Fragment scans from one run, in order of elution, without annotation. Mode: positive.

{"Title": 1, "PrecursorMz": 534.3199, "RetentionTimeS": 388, "mass": [89.0587,99.1159,111.1191,133.0842,148.1012,177.1111,233.1287,234.1791,255.1460,257.0977,257.2549,324.8574,368.8773,378.0063,434.7817,436.2101,437.8329,473.3267,478.7370,481.8074,506.0522,509.3222,510.4951,516.9618,517.1786,523.8385,530.1051,531.3379,531.3873,531.4354,531.8411,532.3056,532.3371,532.3925], "intensity": [60,64,32,86,32,33,26,30,43,34,30,29,33,31,27,29,32,25,32,35,27,29,37,26,26,51,25,90,30,27,100,47,26,50]}

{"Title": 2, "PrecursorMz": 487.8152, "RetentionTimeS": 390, "mass": [89.0585,133.0836,155.0974,174.0788,175.0943,177.1189,178.1113,184.0754,232.1270,233.0686,239.1576,254.1443,267.1831,303.1132,307.1108,321.1241,364.2021,367.1835,375.1993,377.2272,395.2359,404.2145,479.3107,479.8253,480.2612,481.2636,485.3027], "intensity": [77,100,32,48,40,59,36,28,60,77,33,42,30,56,26,27,41,33,59,35,33,27,53,43,27,67,39]}

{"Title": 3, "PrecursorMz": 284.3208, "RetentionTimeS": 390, "mass": [85.0994,129.1262,167.1076,181.1581,186.0663,231.2044,237.8959,247.2322,266.1327,266.2174,273.9123,275.0903], "intensity": [21,52,35,17,33,42,44,100,74,43,58,55]}

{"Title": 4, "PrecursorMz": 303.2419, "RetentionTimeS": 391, "mass": [81.0679,83.0910,85.1019,91.0589,95.0841,109.0992,113.1385,123.1255,129.1314,129.9929,137.1375,194.1929,211.2039,212.2081,230.2158,247.2338,271.9189,277.0921,285.1784,285.2445,286.2457,287.2514,288.9552,293.2834], "intensity": [4,3,8,3,25,5,5,3,5,6,3,3,90,14,3,9,5,6,5,100,30,4,4,4]}

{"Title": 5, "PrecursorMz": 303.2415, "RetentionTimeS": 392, "mass": [81.0829,95.0844,151.1450,170.0161,172.9815,173.1352,192.8803,204.9193,211.2050,211.2364,211.9451,212.2192,213.2124,214.1241,230.2198,251.2305,285.2431,286.1741,286.2474,287.1458,301.1281,301.1662], "intensity": [9,15,17,8,9,6,11,8,91,9,8,8,7,5,5,4,100,6,25,7,5,6]}

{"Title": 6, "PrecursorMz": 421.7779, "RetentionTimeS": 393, "mass": [89.0619,107.0713,108.0707,131.0696,133.0848,133.1180,161.0651,175.0623,177.1118,188.1041,189.0468,191.0767,199.1043,226.1031,233.0685,239.1492,241.1468,249.1116,257.2443,259.0768,277.0933,287.1930,303.1911,303.8354,321.1212,337.1890,348.8446,349.1894,385.2607,392.9970,413.2808,413.7898,416.0227,419.2221,419.2685], "intensity": [38,33,31,36,100,47,52,36,96,22,35,29,29,37,22,43,25,43,27,22,51,47,24,22,22,49,23,25,22,23,26,27,22,33,41]}

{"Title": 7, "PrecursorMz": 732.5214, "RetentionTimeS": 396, "mass": [107.0686,133.0871,177.1074,177.1308,178.1156,184.1345,197.1142,257.2434,266.1465,295.0225,307.3308,325.0492,375.2307,381.2300,382.8411,395.1689,417.1119,441.1772,444.3895,456.2475,466.4758,475.2734,503.3030,511.9688,520.1715,525.0296,541.2730,551.9578,558.7397,563.3666,617.2516,619.2653,620.0818,623.6994,626.2897,715.5157], "intensity": [49,100,38,37,52,46,28,37,28,30,37,32,42,38,41,37,40,29,27,36,27,35,39,46,33,53,33,28,62,32,36,64,40,33,42,41]}

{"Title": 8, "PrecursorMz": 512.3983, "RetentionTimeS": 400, "mass": [89.0579,123.0816,133.0900,134.0830,170.1945,177.1158,232.9585,241.9418,248.8649,257.2442,301.2849,321.9319,327.1992,335.1335,367.9900,371.2714,373.6807,383.1872,390.3047,391.2425,408.3415,426.8227,451.3723,481.2623,489.6594,491.3099,492.0886,495.3912,495.8077,496.3869,498.5072,499.4874,507.4912,508.0348,509.4204,510.0014], "intensity": [13,6,20,6,6,14,5,6,10,5,5,6,19,6,6,7,5,5,5,7,5,6,5,5,5,7,4,100,10,34,8,4,5,8,5,7]}

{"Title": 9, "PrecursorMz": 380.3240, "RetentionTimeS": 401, "mass": [89.0515,90.0634,127.1512,133.0863,195.1268,297.2381,337.2025,363.3108,364.3142,371.7075], "intensity": [5,3,4,9,16,4,4,100,31,4]}

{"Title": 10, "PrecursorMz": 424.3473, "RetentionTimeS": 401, "mass": [89.0575,133.1231,161.0045,189.0031,195.1130,196.0878,213.2225,221.1362,239.1453,240.1518,246.1066,257.2447,269.2600,272.8840,275.1184,278.8699,294.1730,302.2792,304.8883,312.0701,312.1953,317.1783,324.1653,324.3141,386.1985,399.3263,402.2285,404.1985,405.1899,407.3364,407.3954,407.7549,408.3437,409.3589,410.3315,419.3434], "intensity": [9,5,5,6,10,6,9,8,31,8,8,5,6,14,5,10,6,5,9,6,6,6,8,8,10,9,4,7,7,100,12,3,20,13,8,3]}

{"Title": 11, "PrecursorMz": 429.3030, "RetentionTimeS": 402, "mass": [212.0167,269.1441,289.1980,291.8370,311.1834,311.2964,327.1537,336.1769,353.2080,376.3957,383.1850,386.8874,392.8099,393.1346,396.3182,409.2873,413.3063,426.2833,427.2630,427.3248,427.3889], "intensity": [71,100,45,14,28,77,40,52,45,50,85,72,14,67,43,45,54,46,80,61,52]}

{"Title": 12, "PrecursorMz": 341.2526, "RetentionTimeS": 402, "mass": [121.0996,274.9198,296.3106,298.8043,301.0308,312.1219], "intensity": [39,85,100,63,61,22]}

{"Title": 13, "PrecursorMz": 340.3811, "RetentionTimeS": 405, "mass": [198.2213,200.2370,201.2404,271.9142,280.2609,284.9855,296.2861,310.3509,311.0847,311.1840,311.2416,321.8643,324.1972,332.8443], "intensity": [37,100,41,43,25,26,19,52,50,67,25,37,32,32]}

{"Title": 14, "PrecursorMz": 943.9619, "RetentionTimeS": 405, "mass": [87.0420,213.1262,221.1626,231.1214,241.1059,292.9002,294.1908,309.2769,322.2814,369.1473,446.7470,484.3691,487.2805,497.3429,565.7870,572.5763,580.7473,582.7723,675.7458,717.2106,731.4393,732.6921,744.7874,787.1393,801.4440,806.5939,857.4398,895.5333,897.5757,899.1968,923.3145,933.2929,940.5682,941.6478,941.8872,942.0809], "intensity": [74,53,45,53,100,66,55,48,62,71,83,60,69,46,88,50,45,53,67,47,52,72,84,72,52,57,46,67,53,90,46,64,70,69,87,66]}

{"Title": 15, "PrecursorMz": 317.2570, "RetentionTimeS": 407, "mass": [93.0699,99.1200,123.1073,137.1160,149.0581,173.0981,225.2212,225.2451,226.2278,261.2619,275.0268,299.2538,300.2570,300.9149], "intensity": [18,43,5,30,27,28,72,37,24,24,6,100,20,24]}

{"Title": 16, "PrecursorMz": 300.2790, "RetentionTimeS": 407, "mass": [84.9578,109.0998,208.0455,225.2237,245.2251,261.1460,264.2339,266.1111,282.2782,283.2601,284.9292], "intensity": [23,61,28,39,23,20,39,31,87,100,30]}

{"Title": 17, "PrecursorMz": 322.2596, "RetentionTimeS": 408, "mass": [253.9089,270.0062,272.8855,277.2169,300.9010,303.1425,318.8420], "intensity": [72,21,98,53,20,65,100]}

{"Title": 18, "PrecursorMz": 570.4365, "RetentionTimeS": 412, "mass": [89.0772,101.0602,133.0847,166.1684,175.0973,177.1085,221.1494,222.1400,239.1506,271.2550,289.1575,307.2585,319.2357,360.1974,367.8629,371.2263,372.2261,373.2357,374.1906,374.2463,400.2395,410.8369,423.1846,427.1933,450.7059,459.3270,464.4482,470.9272,471.2703,494.8126,528.3380,553.4332,554.4342,567.1125,567.9944,568.3629], "intensity": [7,7,30,11,9,22,7,6,15,6,7,7,9,6,10,100,9,18,6,6,9,7,6,8,10,8,8,8,6,6,8,28,10,6,10,11]}

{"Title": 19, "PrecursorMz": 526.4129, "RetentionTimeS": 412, "mass": [133.0832,149.1308,157.0806,161.1208,169.1937,177.1147,183.1707,184.0711,193.0809,221.1370,259.8690,283.1700,293.2899,300.8528,309.1882,317.2023,322.8908,327.2031,328.2038,329.1977,332.0654,332.8433,336.1964,401.7795,427.2726,431.8106,432.3249,465.8118,500.2834,502.9798,509.3997,524.3660], "intensity": [17,5,5,4,6,18,5,6,4,11,7,12,5,4,4,6,4,100,14,7,6,5,7,5,4,7,4,4,4,5,18,5]}

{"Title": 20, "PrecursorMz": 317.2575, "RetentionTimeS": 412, "mass": [95.0838,102.0868,109.1016,111.1144,127.1504,135.1151,143.1410,187.1077,205.1943,225.2192,226.2255,234.8820,243.2281,255.1643,261.2410,298.3379,299.1565,299.2580,299.3170,299.7468,300.2618,300.7844,300.9680], "intensity": [41,14,14,27,20,16,9,16,15,83,20,5,10,17,19,8,8,100,8,6,23,6,8]}

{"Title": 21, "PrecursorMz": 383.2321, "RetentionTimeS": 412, "mass": [107.0691,187.0180,206.1404,211.0834,302.0895,303.2849,303.8320,318.9702,330.3198,336.3188,357.2361,357.3510,357.3762,357.7307,357.7732,365.1305,365.1888,370.0114], "intensity": [100,18,13,25,17,27,15,14,20,17,10,10,4,4,6,3,11,5]}

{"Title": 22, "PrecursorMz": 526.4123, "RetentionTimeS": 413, "mass": [89.0563,133.0873,177.1107,204.0751,215.1401,225.2233,257.2592,269.0799,304.1912,320.1767,327.1999,328.2008,329.2155,331.2288,350.3969,373.2310,389.2494,409.2110,413.9412,448.2862,472.3227,488.2306,509.4043,511.3594,511.4107,521.2510,523.2997,523.9705,524.3517], "intensity": [7,20,13,4,4,5,5,4,4,4,100,15,7,4,3,4,3,3,4,3,3,4,18,4,7,4,3,3,4]}

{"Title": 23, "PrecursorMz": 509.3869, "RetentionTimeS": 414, "mass": [91.0722,95.0804,97.0631,117.0926,127.0754,133.0854,142.9642,163.1518,175.1447,229.9199,233.1414,239.1551,270.7074,270.8749,302.2567,320.3317,327.1974,339.1382,352.9775,365.1220,374.7538,384.2971,395.1072,407.3113,434.8929,442.3403,454.9323,460.2260,460.3004,460.8365,461.8087,475.8017,497.5336,498.4990,507.3312,507.4984], "intensity": [12,13,13,18,11,40,14,24,18,10,13,11,11,12,11,12,100,12,13,12,11,13,12,12,15,11,13,18,17,10,14,13,12,21,10,12]}

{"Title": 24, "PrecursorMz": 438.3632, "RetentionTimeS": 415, "mass": [107.0692,133.0818,177.1096,181.0121,217.8931,227.0931,239.1489,240.1546,247.0629,257.2434,285.1379,303.1477,315.2267,319.1923,333.2296,335.2235,337.0907,337.2080,338.2917,345.3118,363.3020,370.2835,392.1734,392.2834,394.9112,405.2101,421.3055,421.3530,422.0453,422.3495,423.3250,435.9801], "intensity": [6,10,7,4,5,4,100,6,4,7,4,3,6,9,5,4,3,7,4,4,3,6,9,4,5,4,4,24,4,8,5,4]}

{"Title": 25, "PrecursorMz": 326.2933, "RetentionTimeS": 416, "mass": [97.1002,98.1024,189.0108,207.1212,245.2323,247.2376,274.0557,303.1840,307.2520,308.2912,309.3476], "intensity": [48,19,31,34,32,38,9,45,12,100,37]}

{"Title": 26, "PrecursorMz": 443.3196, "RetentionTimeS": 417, "mass": [107.0892,117.0884,193.0181,227.2376,244.0187,319.1085,347.3094,348.3125,350.8640,361.3245,415.1497,437.2289,441.2871,441.3400], "intensity": [10,28,19,29,10,42,100,22,25,26,29,7,29,26]}

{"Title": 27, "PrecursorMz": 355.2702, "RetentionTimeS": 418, "mass": [109.1169,118.0849,175.1462,185.9737,216.1828,216.2021,246.1869,251.0700,261.0153,262.8830,263.2307,264.0780,264.2723,267.1604,303.1842,306.8943,307.8248,311.2196,313.2917,319.3617,332.3018,335.2438,340.8754,349.3102,353.1599,353.2897], "intensity": [71,22,74,15,56,36,60,69,78,41,47,60,69,52,42,100,15,54,54,67,74,16,74,49,54,39]}

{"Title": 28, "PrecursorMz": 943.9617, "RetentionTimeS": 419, "mass": [133.0827,167.0900,209.0091,305.0420,351.2273,456.0721,471.3157,489.2498,543.2765,584.3193,589.9960,601.1781,612.1561,622.3762,651.4719,671.7131,688.8961,719.1158,791.3426,798.9515,806.9492,829.4578,846.8988,852.7241,860.2271,861.6191,872.4201,876.0062,888.8572,908.5779,914.7897,939.5981,940.5931,940.6446,941.4570,941.5291], "intensity": [44,28,17,40,20,19,20,21,37,31,17,23,35,21,17,22,17,33,21,18,29,20,17,18,22,24,18,27,25,22,20,100,61,21,18,18]}

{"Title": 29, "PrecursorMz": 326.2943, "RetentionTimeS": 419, "mass": [191.1894,192.1312,242.1656,265.2590,272.8840,283.1627,285.1749,289.9695,303.1857,304.1815,306.2203,307.2503,319.6535,321.1964], "intensity": [33,32,35,33,24,29,64,25,100,32,25,33,49,30]}

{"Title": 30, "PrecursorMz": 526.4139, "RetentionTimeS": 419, "mass": [89.0566,119.0884,131.1081,133.0841,175.1112,177.1115,177.1572,183.2102,221.1367,235.0657,235.8966,266.9916,288.1978,300.2922,309.2660,327.1972,327.2351,328.2032,329.1986,359.1528,387.2521,403.2876,418.0385,438.7271,447.2602,452.7793,454.3331,476.2601,483.1892,483.2415,493.3598,509.4021,510.4130,514.8915,524.3234,524.8146], "intensity": [10,15,12,10,7,7,12,10,8,7,11,6,9,7,7,20,9,8,11,8,11,10,13,9,7,8,7,13,11,8,7,100,19,11,31,19]}

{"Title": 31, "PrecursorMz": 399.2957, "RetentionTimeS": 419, "mass": [87.0544,119.0851,194.1044,215.9959,223.1642,247.0813,285.1691,303.1243,317.0892,325.2422,360.2256,383.3182,397.2660], "intensity": [31,62,59,26,55,44,72,100,70,23,70,30,74]}

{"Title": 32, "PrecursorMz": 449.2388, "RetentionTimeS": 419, "mass": [239.2456,241.0185,255.2297,266.9468,274.9369,280.9757,283.2005,351.2075,369.2987,370.2995,397.1507,401.3784,447.3823], "intensity": [5,6,6,4,4,4,4,4,100,12,3,3,3]}

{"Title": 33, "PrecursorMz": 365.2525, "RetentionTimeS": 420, "mass": [137.0968,163.9339,185.8172,187.1478,197.8181,221.0698,253.2507,261.0624,261.2008,263.1046,284.1411,319.1579,320.1493,330.2280,347.3197,351.2204,361.1754,363.2515], "intensity": [100,18,18,71,18,18,18,38,55,60,52,91,27,50,50,71,52,67]}

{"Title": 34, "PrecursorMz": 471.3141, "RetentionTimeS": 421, "mass": [89.0570,143.0029,151.0914,180.1155,183.1338,196.1228,222.9047,251.1651,273.1707,293.1958,310.8942,325.2022,343.2320,349.1610,352.9251,364.8528,366.6600,391.2777,391.3370,391.3826,392.3377,430.7784,433.0698,469.2878,469.7726], "intensity": [66,63,15,47,50,58,47,57,74,41,44,43,59,46,62,50,30,55,100,43,43,32,75,77,57]}

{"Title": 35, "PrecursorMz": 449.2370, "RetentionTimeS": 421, "mass": [98.1052,235.1508,237.8072,245.0644,246.3113,255.2306,262.1821,263.9261,300.8098,307.1524,335.8141,350.6566,362.8687,369.2999,370.3012,371.3556,371.6891,429.3126,430.2416,446.3372,447.2476,447.2908,449.2347], "intensity": [17,8,4,12,3,12,17,18,3,13,13,14,12,100,81,5,6,11,12,15,5,13,21]}

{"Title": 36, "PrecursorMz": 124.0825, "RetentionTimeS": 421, "mass": [82.9639,124.0854], "intensity": [3,100]}

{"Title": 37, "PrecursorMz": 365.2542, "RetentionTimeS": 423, "mass": [177.2193,189.1628,203.1086,227.0615,253.0512,258.8824,262.0654,262.0988,300.8867,319.1740,335.1823,338.7007,353.2108,356.1994], "intensity": [19,83,17,89,62,100,76,51,83,48,57,57,25,94]}

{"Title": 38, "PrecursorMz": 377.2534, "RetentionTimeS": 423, "mass": [135.1125,175.0636,187.0267,193.1544,211.1469,215.1771,225.1475,246.8913,255.1261,263.1589,292.9071,299.9020,325.2751,329.8873,334.1325,354.4312,360.8351,368.8635,375.2391], "intensity": [47,46,61,50,46,75,41,56,57,49,55,46,35,37,70,34,50,63,100]}

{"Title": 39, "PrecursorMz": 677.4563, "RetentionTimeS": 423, "mass": [117.0886,124.0476,135.0018,173.0944,177.1269,183.1214,233.0672,243.1178,246.1821,281.1890,283.0847,283.2437,285.2462,288.0051,319.1924,337.1061,361.1805,375.1989,377.2621,404.1863,406.0361,421.7934,453.2554,465.1985,495.1413,506.0590,508.7955,524.3241,547.4357,592.5975,627.3671,632.4021,659.3624,670.1697,675.4463], "intensity": [50,38,70,50,94,38,52,52,62,63,39,49,64,80,39,41,40,47,71,43,59,55,41,72,44,85,43,61,46,53,46,38,61,84,100]}

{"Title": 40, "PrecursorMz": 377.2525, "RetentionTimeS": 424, "mass": [279.1287,298.9243,320.0375,324.3384,349.1057,358.6891,375.1311,375.2168], "intensity": [100,73,60,96,73,100,50,55]}

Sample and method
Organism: Homo sapiens
MS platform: maXis
Preparation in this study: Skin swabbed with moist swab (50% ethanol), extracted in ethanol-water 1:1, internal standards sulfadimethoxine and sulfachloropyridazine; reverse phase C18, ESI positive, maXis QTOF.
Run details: clinical group: healthy; extract: ethanol-water 1:1; method: C18 reverse phase, ESI positive, maXis; material: facial skin swab
Title: Shiseido skin samples
Accession: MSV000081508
